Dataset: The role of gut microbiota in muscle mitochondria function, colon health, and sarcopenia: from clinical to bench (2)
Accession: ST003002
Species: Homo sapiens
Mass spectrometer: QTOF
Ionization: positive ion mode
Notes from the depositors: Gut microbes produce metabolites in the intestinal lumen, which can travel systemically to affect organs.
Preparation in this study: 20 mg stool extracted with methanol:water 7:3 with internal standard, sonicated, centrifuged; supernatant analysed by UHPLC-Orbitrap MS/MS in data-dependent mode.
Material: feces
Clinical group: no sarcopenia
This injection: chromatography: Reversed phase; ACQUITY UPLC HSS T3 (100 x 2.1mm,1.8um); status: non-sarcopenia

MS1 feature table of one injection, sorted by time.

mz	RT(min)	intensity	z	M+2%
123.0	1.92	4.3e2	-	-
277.1	1.92	4.1e2	-	-
133.0	1.92	3.8e2	-	-
278.1	1.92	3.6e2	-	-
308.2	1.92	3.4e2	-	-
210.1	1.92	3.4e2	-	-
237.1	1.93	9.5e2	-	-
290.2	1.93	5.4e2	-	-
200.1	1.93	3.2e2	-	-
280.0	1.95	1.4e3	-	-
348.1	1.95	8.5e2	-	-
441.2	1.95	5.2e2	-	-
373.0	1.95	5.0e2	-	-
110.0	1.95	4.4e2	-	-
222.1	1.95	4.0e2	-	-
229.2	1.95	4.0e2	-	-
241.1	1.95	2.9e2	-	-
282.1	1.96	1.4e3	1	-
383.2	1.96	1.2e3	1	-
72.0	1.96	1.2e3	-	-
284.1	1.96	1.2e3	-	-
289.0	1.96	9.9e2	-	-
295.0	1.96	8.5e2	-	-
450.2	1.96	8.3e2	-	-
389.0	1.96	6.4e2	-	-
351.1	1.96	5.7e2	-	-
169.1	1.96	5.5e2	-	-
105.0	1.96	4.8e2	-	-
56.1	1.96	4.7e2	-	-
119.6	1.96	4.4e2	-	-
271.0	1.96	4.1e2	-	-
307.1	1.96	3.7e2	-	-
212.0	1.96	3.6e2	-	-
390.7	1.96	3.3e2	-	-
239.1	1.96	3.3e2	-	-
296.0	1.96	3.0e2	-	-
55.1	1.97	1.0e3	-	-
98.5	1.97	9.2e2	-	-
212.1	1.97	8.5e2	-	-
287.0	1.97	7.1e2	-	-
113.0	1.97	6.6e2	-	-
256.1	1.97	6.2e2	-	-
252.1	1.97	6.2e2	-	-
311.1	1.97	5.9e2	-	-
216.0	1.97	5.5e2	-	-
188.0	1.97	4.8e2	-	-
455.1	1.97	4.5e2	-	-
431.0	1.97	4.0e2	-	-
264.1	1.97	3.8e2	-	-
106.1	1.97	3.6e2	-	-
76.1	1.97	3.5e2	-	-
456.2	1.97	2.9e2	-	-
434.2	1.97	2.8e2	-	-
90.0	1.97	8.4e2	-	-
164.1	1.97	6.8e2	-	-
190.0	1.97	5.8e2	-	-
108.0	1.97	4.1e2	-	-
174.0	1.98	4.7e2	-	-
314.2	1.98	3.9e2	-	-
194.1	1.99	1.6e3	-	-
289.1	1.99	4.4e2	-	-
304.2	2.00	1.1e3	-	-
377.2	2.00	3.2e2	-	-
260.2	2.00	2.8e2	-	-
158.1	2.01	6.1e2	-	-
160.1	2.01	4.6e2	-	-
191.0	2.01	4.5e2	-	-
172.0	2.01	2.8e2	-	-
227.1	2.02	1.6e3	-	-
209.1	2.02	1.0e3	-	-
220.1	2.02	8.0e2	-	-
448.2	2.02	6.1e2	-	-
359.1	2.02	5.3e2	-	-
116.1	2.02	3.9e2	-	-
160.1	2.02	1.5e3	-	-
70.1	2.02	8.1e2	-	-
278.1	2.02	5.5e2	-	-
89.1	2.02	5.5e2	-	-
84.1	2.02	4.0e2	-	-
133.1	2.02	4.0e2	-	-
180.1	2.02	3.2e2	-	-
261.1	2.03	1.1e3	-	-
171.0	2.03	9.9e2	-	-
223.1	2.03	4.2e2	-	-
118.1	2.03	4.1e2	-	-
191.0	2.03	4.0e2	-	-
142.1	2.03	3.2e2	-	-
146.1	2.05	4.6e2	-	-
169.1	2.05	3.7e2	-	-
213.1	2.05	3.0e2	-	-
216.0	2.05	2.6e2	-	-
173.0	2.06	1.4e3	-	-
258.1	2.06	1.3e3	-	-
202.1	2.06	1.2e3	-	-
243.1	2.06	8.7e2	-	-
71.0	2.06	8.0e2	-	-
167.1	2.06	4.3e2	-	-
91.0	2.06	3.4e2	-	-
125.0	2.07	4.4e2	-	-
322.1	2.07	4.1e2	-	-
